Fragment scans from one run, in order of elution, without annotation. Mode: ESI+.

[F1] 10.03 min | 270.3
102.1,99 133.0,76 184.2,60 186.2,433 187.2,96
226.2,194 254.2,43 270.3,1000

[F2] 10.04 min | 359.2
90.9,446 158.9,201 184.9,114 199.1,54 357.2,111
359.2,1000

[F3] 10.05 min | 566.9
90.9,301 157.0,38 158.9,866 161.0,30 184.9,38
216.9,29 218.0,29 226.9,1000 227.9,44 240.2,30
282.3,83 294.9,33 295.1,30 299.3,52 309.3,42
310.3,105 311.3,73 327.2,28 365.0,41 499.4,36

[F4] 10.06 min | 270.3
85.1,33 133.0,52 186.2,450 187.2,57 204.0,43
226.2,165 227.2,27 270.3,1000

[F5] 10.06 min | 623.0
80.9,59 90.9,112 126.0,44 158.9,118 185.0,34
200.9,49 216.9,169 218.9,49 226.9,220 227.9,40
245.9,38 253.0,39 269.9,46 289.9,76 329.9,39
331.9,51 351.9,58 352.9,33 353.9,55 374.0,59
392.0,49 394.0,131 396.0,41 414.0,97 416.0,147
456.0,127 458.0,40 476.0,193 477.0,39 478.0,311
540.0,777 541.0,107 555.4,40 558.0,286 623.0,1000
623.4,50

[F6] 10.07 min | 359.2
90.9,407 157.0,58 158.9,201 184.9,49 223.0,77
226.9,64 357.2,75 359.2,68 359.2,1000

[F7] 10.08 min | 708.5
64.9,14 158.9,51 163.0,16 175.0,17 184.9,13
200.9,244 216.9,21 218.9,17 223.0,14 226.9,40
247.9,13 299.1,20 307.0,15 336.9,46 363.2,19
383.1,24 384.1,13 407.0,17 439.2,141 440.2,24
495.3,840 496.3,243 497.3,52 551.3,17 551.3,1000
552.3,349 553.3,58 607.4,799 608.4,416 609.4,71
610.4,22 663.5,703 664.5,367 665.5,63 708.2,18
708.5,25

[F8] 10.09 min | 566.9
90.9,195 92.0,25 157.0,34 158.9,538 159.9,48
163.0,49 170.0,43 226.9,1000 227.9,51 231.1,29
252.9,37 282.3,64 309.3,27 310.3,125 347.0,25
429.2,24 437.2,35 499.4,31 564.6,38 565.3,40

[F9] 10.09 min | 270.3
97.1,29 102.1,34 184.2,28 186.2,491 204.0,42
226.2,142 268.2,30 270.3,1000

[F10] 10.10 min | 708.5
158.9,29 200.9,36 226.9,29 383.1,17 439.2,195
440.2,34 495.3,968 496.3,309 497.3,46 498.3,11
551.3,1000 552.3,385 553.3,65 554.3,11 607.4,914
608.4,409 609.4,83 663.5,677 664.5,316 665.5,63
666.5,12 708.5,12

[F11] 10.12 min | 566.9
90.9,247 133.0,48 135.0,36 157.0,46 158.9,711
161.0,37 162.0,27 163.0,41 167.0,41 170.0,35
200.9,31 205.0,38 216.9,35 223.0,29 226.9,1000
281.3,35 282.3,128 283.3,27 310.3,57 362.9,53
415.0,28 564.6,28 566.5,52

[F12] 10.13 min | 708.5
200.9,18 226.9,11 383.1,21 439.2,176 440.2,45
495.3,901 496.3,279 497.3,51 551.3,1000 552.3,340
553.3,67 554.3,12 607.4,924 608.4,379 609.4,67
663.5,680 664.5,333 665.5,56 708.5,15

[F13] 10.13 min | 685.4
226.9,6 685.4,1000

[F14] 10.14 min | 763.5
90.9,22 97.0,21 101.0,1000 102.0,30 102.1,31
158.9,176 200.9,28 216.9,57 218.9,34 226.9,213
227.9,18 268.9,17 343.2,23 362.9,30 420.9,23
559.5,23 561.0,14 760.6,25 761.4,17

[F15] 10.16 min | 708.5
200.9,32 226.9,21 383.1,28 439.2,196 440.2,51
495.3,1000 496.3,349 497.3,55 551.3,996 552.3,384
553.3,83 554.3,10 607.4,884 608.4,363 609.4,80
610.4,10 663.5,595 664.5,323 665.5,83 666.5,12
708.5,18

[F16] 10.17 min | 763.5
90.9,53 101.0,982 158.9,433 174.9,71 175.1,62
216.9,251 218.9,87 226.9,1000 253.0,63 257.1,62
294.9,102 336.9,55 352.9,95 354.9,115 397.2,58
422.9,55 430.9,62 527.4,58 559.5,64 760.6,115

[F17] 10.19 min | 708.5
158.9,32 175.0,12 200.9,94 205.0,13 216.9,22
226.9,57 231.0,13 231.1,13 242.9,15 243.9,18
268.9,13 303.1,13 336.9,50 355.1,16 362.9,12
363.2,15 437.2,29 439.2,112 440.2,20 495.3,797
496.3,186 497.3,40 551.3,1000 552.3,391 553.3,60
607.3,12 607.4,792 608.4,385 609.4,67 663.5,584
664.5,379 665.5,65 705.5,14 705.5,12 708.2,16
708.5,13

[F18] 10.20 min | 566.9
90.9,234 151.1,30 157.0,39 158.9,509 161.0,28
163.0,34 163.0,19 175.0,23 184.9,23 216.9,18
226.9,1000 227.9,44 264.3,20 282.3,21 294.9,23
295.1,39 309.3,27 310.3,125 362.2,25 564.6,21
565.3,23

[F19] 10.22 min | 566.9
90.9,307 158.9,825 160.9,24 226.9,1000 227.9,84
270.9,24 282.3,77 284.3,22 310.3,74 311.3,47
327.3,28 328.3,22 362.9,35 433.0,24 564.6,34

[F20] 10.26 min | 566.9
90.9,233 158.9,723 161.0,55 191.0,21 226.9,1000
282.3,60 283.3,25 294.9,25 309.3,30 310.3,85
311.3,20 564.6,44 567.3,33

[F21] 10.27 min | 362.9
90.9,1000 157.0,26 158.9,623 161.0,25 163.0,31
226.9,226 227.0,24 360.2,52 361.1,31

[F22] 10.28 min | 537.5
200.9,19 281.3,151 282.3,1000 283.3,187 284.3,20
299.3,182 300.3,41 310.3,10 537.5,25

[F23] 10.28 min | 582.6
158.9,19 226.9,25 281.3,223 282.3,1000 283.3,231
284.3,23 299.3,461 300.3,86 301.3,12 310.3,14
519.5,11 537.5,201 538.5,64 539.5,20

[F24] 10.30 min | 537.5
90.9,11 133.0,20 158.9,14 200.9,71 226.9,10
281.3,204 282.3,1000 283.3,205 299.3,241 300.3,37
537.5,18

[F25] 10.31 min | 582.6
90.9,17 107.9,16 158.9,40 173.0,19 175.0,12
226.9,47 281.3,212 282.3,1000 283.3,169 284.3,19
299.3,405 300.3,91 537.5,198 538.5,64 539.5,16

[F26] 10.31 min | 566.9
90.9,220 91.8,17 133.0,19 157.0,21 158.9,580
159.9,37 161.0,20 184.9,26 204.0,17 226.9,1000
227.9,42 238.9,17 273.0,18 282.3,33 294.9,38
297.0,20 299.3,26 309.3,17 310.3,57 339.0,19
362.9,37 564.6,27

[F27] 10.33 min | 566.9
90.9,219 133.0,22 140.0,21 147.0,16 157.0,42
158.9,507 159.9,29 161.0,25 191.0,19 200.9,21
205.0,16 223.0,28 226.9,1000 227.9,58 282.3,34
283.3,17 297.0,18 298.0,15 310.3,56 362.9,27
497.0,15 564.6,23 565.3,15 566.6,23

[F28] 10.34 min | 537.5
90.9,30 158.9,39 200.9,128 226.9,14 254.2,20
256.2,31 264.3,14 281.3,145 282.3,1000 283.1,14
283.3,223 284.3,18 285.3,16 299.3,172 300.3,36
371.2,16 535.3,29 537.3,44 537.5,25

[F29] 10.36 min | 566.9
90.9,190 133.0,34 157.0,32 158.9,569 163.0,16
226.9,1000 227.9,42 281.3,38 282.3,61 294.9,29
295.1,22 299.1,17 310.3,44 362.9,25 433.0,16
564.6,30

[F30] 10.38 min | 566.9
90.9,255 107.9,17 157.0,16 158.9,781 161.0,45
226.9,1000 227.9,53 282.3,79 297.0,18 299.3,32
310.3,41 311.3,24 433.0,17 564.5,15 565.3,19

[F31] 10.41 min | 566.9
90.9,218 156.0,14 157.0,57 158.9,560 159.9,31
161.0,23 170.0,17 185.0,14 205.0,14 209.1,15
226.9,1000 227.9,42 228.9,25 264.3,14 267.0,14
282.3,25 292.9,15 294.9,28 299.1,24 306.9,14
310.3,35 311.3,13 362.9,29 437.2,19 564.6,21

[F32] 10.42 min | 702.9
90.9,86 158.9,309 161.0,23 195.0,17 200.9,31
216.9,35 219.0,20 226.9,1000 227.9,53 228.9,19
321.1,19 362.9,115 430.9,22 439.2,20 495.3,28
551.3,22 569.4,18 607.4,29 633.1,18

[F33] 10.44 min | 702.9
90.9,71 106.9,17 157.0,18 158.9,215 163.0,24
184.9,20 216.9,23 226.9,1000 227.9,47 294.9,59
362.9,165 397.0,18 430.9,17 438.2,30 495.3,31
551.3,43 607.4,29 637.0,19

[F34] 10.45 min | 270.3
83.1,43 85.1,36 135.0,39 142.1,33 184.2,69
186.2,376 187.2,37 204.0,47 226.2,222 227.2,37
268.2,35 270.3,1000

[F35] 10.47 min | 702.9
90.9,64 157.0,19 158.9,290 163.0,23 200.9,31
215.0,24 226.9,18 226.9,1000 227.9,58 228.9,17
283.3,16 294.9,56 362.9,139 382.1,17 389.2,18
430.9,43 495.3,23 607.4,31

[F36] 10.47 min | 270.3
102.1,36 133.0,47 135.0,26 157.1,31 158.2,27
184.2,59 185.2,26 186.2,438 204.0,37 226.2,148
268.2,43 270.3,1000

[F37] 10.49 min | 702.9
64.9,26 90.9,48 158.9,196 161.0,21 200.9,28
216.9,23 226.9,1000 227.9,44 228.9,36 292.9,25
294.9,72 362.9,182 429.0,20 430.9,65 498.9,20
551.3,25 607.4,38 633.1,28

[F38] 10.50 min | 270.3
83.1,40 90.9,29 102.1,77 133.0,57 134.0,47
186.2,398 187.2,65 226.2,152 270.3,1000

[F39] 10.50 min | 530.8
90.9,455 158.9,1000 159.9,84 200.9,84 226.9,542
259.0,44 528.4,34

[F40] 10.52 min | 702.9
90.9,70 158.9,204 200.9,44 226.9,1000 227.9,63
279.1,16 293.0,17 294.9,29 362.9,118 363.9,21
430.9,25 439.2,17 497.0,21 551.3,17 607.4,22

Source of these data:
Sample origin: Cyanobacteria
Mass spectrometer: maXis
Method: C18 reversed phase, ESI, maXis Q-TOF
Study: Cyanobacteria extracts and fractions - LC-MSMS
